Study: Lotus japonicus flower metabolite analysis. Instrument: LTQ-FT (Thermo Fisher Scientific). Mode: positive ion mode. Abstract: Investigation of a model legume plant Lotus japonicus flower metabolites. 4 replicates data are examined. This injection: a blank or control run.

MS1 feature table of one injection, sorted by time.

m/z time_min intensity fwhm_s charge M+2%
271.189 12.44 9.7e4 3 - -
266.232 12.45 9.4e4 7 - -
252.214 12.46 1.4e5 2 - -
294.264 12.49 1.5e5 4 - -
266.232 12.49 9.2e4 5 - -
271.188 12.57 8.9e4 3 - -
294.264 12.61 1.4e5 4 - -
266.232 12.61 9.1e4 5 1 -
294.264 12.72 1.5e5 9 - -
266.232 12.74 9.0e4 4 - -
266.232 12.90 9.7e4 11 - -
294.264 12.91 1.4e5 6 - -
294.264 13.04 1.5e5 8 - -
252.214 13.06 1.5e5 2 - -
266.232 13.07 9.3e4 8 - -
207.158 13.12 9.8e4 3 - -
294.264 13.14 1.5e5 6 - -
266.232 13.17 9.4e4 4 1 -
294.264 13.22 1.5e5 8 - -
266.232 13.25 9.5e4 4 - -
294.264 13.32 1.7e5 4 1 -
266.232 13.32 9.2e4 4 - -
266.232 13.36 1.0e5 3 - -
266.232 13.48 9.6e4 7 - -
207.158 13.60 1.2e5 3 - -
207.162 13.70 1.3e5 3 - -
266.232 13.79 9.8e4 12 - -
294.264 13.83 1.6e5 29 - -
266.232 13.98 9.2e4 6 - -
294.264 14.04 1.6e5 14 - -
207.157 14.07 1.0e5 3 - -
266.232 14.08 9.3e4 3 - -
266.232 14.14 9.5e4 5 - -
294.264 14.24 1.7e5 4 - -
266.232 14.24 9.9e4 3 - -
271.188 14.28 9.2e4 3 - -
294.264 14.35 1.7e5 8 - -
294.264 14.42 1.6e5 5 - -
266.232 14.42 9.8e4 11 - -
271.189 14.46 1.0e5 3 - -
266.232 14.48 9.8e4 15 - -
294.264 14.53 1.6e5 14 - -
271.188 14.56 1.1e5 3 - -
207.155 14.59 1.2e5 5 - -
207.157 14.70 1.3e5 4 - -
294.264 14.77 1.5e5 16 - -
266.232 14.80 8.8e4 10 - -
271.188 14.81 9.8e4 3 - -
271.186 14.88 1.3e5 4 - -
240.180 14.92 1.4e5 5 - -
266.232 14.94 7.7e4 3 - -
240.178 15.05 1.5e6 3 1 -
217.107 15.05 6.3e5 3 - -
266.232 15.05 8.0e4 7 - -
240.180 15.11 1.6e5 7 - -
266.232 15.13 8.0e4 5 - -
217.104 15.17 3.2e5 3 - -
266.232 15.17 8.7e4 3 1 -
266.232 15.24 8.9e4 9 - -
294.264 15.25 1.5e5 11 - -
294.264 15.33 1.5e5 7 - -
266.232 15.36 8.9e4 12 - -
240.180 15.39 1.2e5 5 - -
240.180 15.44 1.8e5 3 1 -
240.180 15.52 1.6e5 7 - -
252.218 15.55 9.3e4 3 - -
252.218 15.60 1.1e5 3 - -
294.264 15.66 1.2e5 19 - -
266.232 15.66 8.1e4 3 - -
266.232 15.80 8.8e4 7 - -
240.108 15.89 1.0e6 3 - -
294.264 15.91 1.4e5 13 - -
271.188 15.94 1.1e5 3 - -
266.232 16.01 9.5e4 20 1 -
294.264 16.05 1.5e5 6 - -
217.106 16.08 1.8e5 3 - -
266.232 16.23 8.7e4 5 - -
294.264 16.29 1.4e5 25 - -
271.188 16.32 1.0e5 3 - -
266.232 16.32 9.8e4 8 1 -
266.232 16.43 9.1e4 6 - -
240.107 16.46 5.8e5 3 - -
239.148 16.46 1.1e5 3 - -
284.207 16.46 1.6e5 4 - -
271.186 16.48 1.2e5 3 - -
252.216 16.49 1.0e5 3 - -
284.206 16.51 3.4e5 3 - -
239.148 16.52 2.7e5 3 - -
239.150 16.57 5.7e5 3 - -
284.207 16.59 5.6e5 5 1 -
256.175 16.62 3.4e5 6 - -
256.175 16.66 3.9e5 5 1 -
285.208 16.78 2.6e5 3 - -
240.106 16.81 3.1e5 3 - -
240.181 16.84 3.6e5 3 - -
284.207 16.86 4.4e5 6 1 -
285.210 16.91 7.9e4 3 - -
256.175 16.92 3.4e5 4 1 -
249.206 16.94 2.2e5 3 - -
240.154 16.94 2.0e5 3 - -
284.207 16.94 6.4e5 7 1 1
261.131 16.95 9.0e4 10 - -
239.147 16.97 8.6e5 3 - -
284.207 17.06 4.9e5 11 - -
239.149 17.15 4.1e5 3 - -
257.177 17.17 2.0e5 3 - -
294.264 17.17 1.0e5 8 - -
266.232 17.21 8.4e4 6 - -
284.207 17.28 2.8e5 5 1 -
266.232 17.28 8.1e4 3 1 -
256.175 17.29 9.8e4 14 1 -
240.181 17.35 2.8e5 3 - -
266.232 17.39 9.3e4 4 - -
294.264 17.45 1.2e5 21 - -
284.131 17.49 1.2e6 3 - -
271.188 17.51 1.3e5 3 - -
266.232 17.51 8.9e4 6 - -
284.207 17.56 2.1e5 18 - -
257.179 17.62 1.0e5 3 - -
294.264 17.63 1.3e5 11 - -
266.233 17.63 8.9e4 11 - -
207.157 17.71 1.4e5 4 - -
284.180 17.79 7.0e5 3 - -
328.233 17.81 4.0e5 5 - -
283.176 17.85 4.8e5 3 - -
328.233 17.91 6.6e5 6 - -
300.201 17.93 8.4e5 12 - -
266.233 17.96 7.8e4 9 - -
207.160 17.99 1.5e5 3 - -
300.201 18.08 7.4e5 3 - -
266.232 18.08 7.8e4 5 - -
300.201 18.14 1.1e6 5 1 2
328.233 18.14 8.2e5 14 1 -
305.157 18.14 1.5e5 25 - -
283.176 18.16 8.5e5 3 1 -
305.151 18.16 8.5e5 3 - -
300.198 18.17 7.9e4 6 - -
239.147 18.23 1.2e5 4 - -
284.207 18.28 8.5e4 6 - -
284.178 18.29 3.9e5 3 - -
301.205 18.31 2.9e5 3 - -
207.160 18.32 1.2e5 3 - -
240.183 18.43 2.4e5 3 - -
283.175 18.43 2.2e5 3 - -
207.160 18.45 1.5e5 3 - -
284.207 18.51 1.0e5 14 - -
271.189 18.56 1.5e5 3 - -
266.233 18.60 9.1e4 7 - -
207.157 18.67 1.3e5 3 - -
294.264 18.67 1.3e5 28 - -
271.189 18.68 1.3e5 3 - -
266.233 18.70 8.6e4 7 - -
300.202 18.75 1.5e5 28 - -
271.188 18.76 1.2e5 3 - -
266.233 18.76 8.7e4 5 - -
261.129 18.79 1.2e5 3 - -
372.253 18.80 1.3e5 4 - -
284.206 18.82 5.6e5 2 - -
329.162 18.85 9.1e4 3 - -
328.207 18.90 6.1e5 3 - -
252.218 18.91 8.6e4 3 - -
349.183 18.95 8.7e4 12 - -
266.233 18.95 8.1e4 6 - -
284.207 18.96 2.8e5 3 - -
327.201 19.05 9.5e4 14 - -
305.159 19.07 8.9e4 3 - -
345.232 19.08 5.5e5 8 - -
266.233 19.08 8.7e4 8 - -
346.230 19.10 1.5e5 3 - -
328.202 19.11 4.7e5 3 - -
328.163 19.13 6.3e5 3 - -
344.228 19.14 1.5e6 15 - -
372.259 19.14 6.3e5 21 1 -
349.183 19.14 1.5e5 11 - -
372.251 19.16 1.2e6 3 - -
271.188 19.16 1.1e5 2 - -
249.206 19.17 2.3e5 3 - -
328.162 19.19 6.1e5 3 1 -
328.154 19.20 6.1e5 3 - -
327.201 19.20 2.7e5 8 - -
372.254 19.23 5.6e5 3 - -
266.233 19.27 9.4e4 4 - -
328.162 19.31 4.3e5 3 - -
252.216 19.37 1.2e5 3 - -
328.232 19.42 3.6e5 3 - -
284.208 19.50 3.0e5 2 1 -
266.232 19.53 8.1e4 3 - -
328.227 19.54 3.3e5 3 - -
240.183 19.58 2.5e5 3 - -
294.264 19.59 1.3e5 41 - -
271.188 19.64 1.2e5 3 - -
372.252 19.64 1.0e5 4 - -
328.162 19.68 2.6e5 3 - -
284.207 19.69 8.5e4 7 - -
239.147 19.72 9.0e4 3 - -
416.278 19.76 1.5e5 3 - -
266.233 19.76 9.0e4 5 1 -
345.233 19.81 8.9e4 3 - -
284.207 19.83 8.5e4 6 - -
328.163 19.84 2.5e5 3 - -
416.276 19.84 2.1e5 3 - -
266.233 19.84 1.0e5 8 - -
416.280 19.88 2.2e5 3 - -
345.229 19.95 7.7e4 3 - -
372.185 19.96 2.0e5 3 - -
393.209 19.98 8.6e4 10 1 -
388.254 20.00 1.1e6 10 1 -
416.285 20.00 3.8e5 12 1 -
266.233 20.00 9.6e4 8 - -
300.202 20.01 4.4e5 3 - -
372.188 20.01 3.2e5 3 - -
371.224 20.02 2.1e5 4 - -
371.227 20.05 1.3e5 13 - -
284.207 20.13 7.6e4 18 - -
388.245 20.15 5.3e5 3 - -
372.176 20.15 2.8e5 3 - -
294.264 20.15 1.3e5 7 - -
373.265 20.19 9.7e4 3 - -
372.188 20.21 3.3e5 3 - -
207.160 20.21 1.3e5 2 - -
266.233 20.23 9.4e4 11 - -
284.205 20.24 3.9e5 3 - -
207.156 20.29 1.4e5 3 - -
328.160 20.33 1.6e5 3 - -
284.207 20.34 8.9e4 11 - -
266.233 20.40 9.0e4 7 1 -
388.246 20.47 1.1e5 4 - -
266.232 20.51 8.8e4 4 - -
305.159 20.54 9.0e4 3 - -
271.189 20.55 2.0e5 3 - -
266.232 20.57 9.6e4 3 - -
328.232 20.58 2.0e5 3 1 -
284.207 20.60 8.6e4 19 - -
328.158 20.63 2.3e5 5 - -
207.157 20.68 1.5e5 3 - -
266.233 20.71 1.0e5 17 1 -
460.312 20.72 1.7e5 10 1 -
294.264 20.72 1.4e5 34 - -
432.280 20.74 5.3e5 10 1 -
433.279 20.75 1.9e5 3 - -
261.133 20.75 9.0e4 3 - -
284.207 20.80 8.1e4 7 - -
372.189 20.85 7.5e4 3 - -
294.264 20.85 1.4e5 7 - -
284.207 20.86 8.0e4 6 - -
266.233 20.93 9.0e4 5 1 -
240.180 20.94 2.1e5 3 - -
432.273 20.99 1.1e5 3 - -
284.206 21.02 3.7e5 3 - -
372.186 21.02 9.0e4 3 - -
294.264 21.04 1.4e5 17 - -
416.213 21.04 8.5e4 10 - -
271.188 21.08 1.5e5 5 - -
252.218 21.10 1.1e5 3 - -
284.207 21.13 4.1e5 2 1 -
239.147 21.14 9.7e4 3 - -
217.105 21.17 1.1e5 3 - -
266.232 21.21 1.1e5 4 - -
271.188 21.27 1.8e5 3 - -
266.232 21.29 9.3e4 6 - -
252.218 21.33 1.2e5 3 - -
266.232 21.35 9.3e4 3 - -
476.306 21.38 2.2e5 9 1 -
266.232 21.39 9.0e4 3 1 -
284.207 21.43 7.5e4 11 - -
294.264 21.46 1.4e5 15 - -
240.179 21.47 2.3e5 3 - -
344.229 21.49 2.0e5 3 - -
266.232 21.50 9.0e4 5 - -
271.187 21.55 1.7e5 3 - -
294.264 21.55 1.3e5 6 - -
294.264 21.61 1.3e5 6 - -
284.207 21.64 7.9e4 15 - -
284.200 21.69 4.5e5 4 - -
294.264 21.69 1.3e5 4 - -
266.232 21.74 9.9e4 6 - -
207.159 21.77 1.4e5 3 - -
294.264 21.83 1.4e5 8 - -
240.182 21.85 2.4e5 3 - -
305.157 21.85 8.1e4 3 - -
284.201 21.86 2.9e5 3 - -
261.131 21.86 1.1e5 3 - -
207.161 21.89 1.5e5 4 - -
266.232 21.91 9.7e4 6 - -
305.159 21.92 7.6e4 3 - -
520.333 21.96 1.1e5 9 - -
217.105 21.97 9.4e4 4 - -
266.232 21.97 9.5e4 5 - -
520.324 21.99 1.2e5 3 - -
266.233 22.04 9.7e4 8 - -
261.131 22.08 1.2e5 3 - -
266.232 22.16 9.4e4 3 - -
294.264 22.18 1.4e5 13 - -
328.228 22.19 1.9e5 3 - -
217.103 22.24 9.2e4 3 - -
284.207 22.24 7.8e4 30 - -
294.264 22.36 1.5e5 13 1 -
372.258 22.38 9.6e4 3 1 -
284.204 22.46 2.8e5 4 - -
284.202 22.53 3.8e5 4 - -
328.230 22.53 2.1e5 3 - -
305.159 22.53 9.1e4 3 - -
207.159 22.57 1.3e5 3 - -
294.264 22.57 1.6e5 17 - -
284.207 22.58 7.9e4 24 - -
207.158 22.64 1.2e5 3 - -
252.213 22.68 1.2e5 3 - -
266.233 22.83 9.2e4 11 - -
328.159 22.88 2.1e5 4 - -
294.264 22.88 1.4e5 14 - -
266.232 22.90 8.8e4 4 - -
284.207 22.93 8.2e4 6 - -
266.233 23.04 9.2e4 10 - -
207.159 23.05 1.3e5 3 - -
284.206 23.10 3.4e5 4 - -
240.182 23.11 2.2e5 3 - -
240.182 23.22 2.6e5 3 - -
284.207 23.24 3.3e5 3 - -
207.159 23.24 1.3e5 4 - -
294.264 23.38 1.5e5 32 - -
284.207 23.40 3.1e5 3 - -
271.187 23.41 2.3e5 3 - -
266.233 23.46 9.8e4 23 - -
294.264 23.51 1.5e5 14 - -
271.190 23.65 1.9e5 3 - -
266.232 23.65 9.5e4 5 - -
284.207 23.66 7.8e4 7 - -
266.233 23.74 9.2e4 7 - -
240.182 23.75 2.3e5 3 - -
271.187 23.80 2.0e5 5 - -
266.233 23.83 9.6e4 7 - -
284.207 23.91 7.4e4 21 - -
328.229 23.99 1.7e5 4 - -
294.264 24.02 1.5e5 23 - -
266.233 24.09 9.6e4 15 - -
300.204 24.18 3.2e5 3 - -
217.105 24.19 1.6e5 3 - -
207.160 24.24 1.4e5 4 - -
294.264 24.32 1.5e5 9 - -
266.233 24.41 8.9e4 5 - -
284.207 24.47 3.3e5 3 - -
207.156 24.54 1.6e5 3 - -
266.233 24.57 9.3e4 9 - -
328.233 24.66 1.5e5 3 1 -
252.218 24.71 1.3e5 3 1 -
294.264 24.81 1.5e5 40 - -
207.161 24.84 1.4e5 3 - -
305.157 24.90 8.1e4 3 - -
284.208 24.95 3.1e5 4 - -
266.232 25.01 9.3e4 7 - -
217.104 25.02 1.3e5 3 - -
328.233 25.09 1.3e5 8 - -
266.233 25.34 9.8e4 20 - -
224.186 25.35 3.1e5 3 - -
217.105 25.38 1.1e5 3 - -
294.264 25.42 1.5e5 8 - -
252.215 25.43 1.2e5 2 1 -
266.232 25.47 9.8e4 8 - -
261.131 25.48 1.2e5 3 - -
294.264 25.54 1.4e5 9 - -
266.233 25.54 9.4e4 8 - -
284.204 25.57 2.9e5 3 - -
284.204 25.62 2.4e5 3 - -
305.155 25.73 7.6e4 3 - -
217.104 25.75 1.4e5 3 - -
266.232 25.78 9.3e4 3 - -
284.207 25.78 7.5e4 30 - -
294.264 25.83 1.4e5 11 - -
266.232 25.89 9.8e4 4 - -
344.229 26.00 1.4e5 3 - -
266.233 26.03 1.0e5 13 - -
217.105 26.12 1.4e5 3 - -
294.264 26.17 1.4e5 20 1 -
271.188 26.18 2.3e5 3 - -
328.233 26.23 1.1e5 4 - -
294.264 26.25 1.4e5 3 1 -
284.208 26.36 2.7e5 3 - -
266.232 26.36 9.3e4 6 - -
240.179 26.37 2.0e5 3 - -
261.131 26.40 8.7e4 3 - -
239.150 26.44 8.8e4 3 - -
284.207 26.47 3.9e5 2 - -
294.264 26.53 1.5e5 10 - -
266.233 26.63 9.4e4 8 - -
294.264 26.64 1.5e5 9 - -
328.234 26.66 1.6e5 3 - -
217.103 26.66 1.5e5 3 - -
266.232 26.70 1.0e5 3 - -
284.206 26.75 2.7e5 4 - -
294.264 26.77 1.4e5 3 - -
266.232 26.77 9.5e4 5 - -
266.232 26.86 9.4e4 6 1 -
284.204 26.88 2.9e5 3 - -
266.232 26.92 8.8e4 3 - -
217.106 26.95 1.6e5 3 - -
266.232 26.97 9.8e4 6 - -
284.207 27.00 3.1e5 2 - -
328.226 27.00 1.1e5 4 - -
217.106 27.11 1.6e5 3 - -
261.132 27.11 1.1e5 4 - -
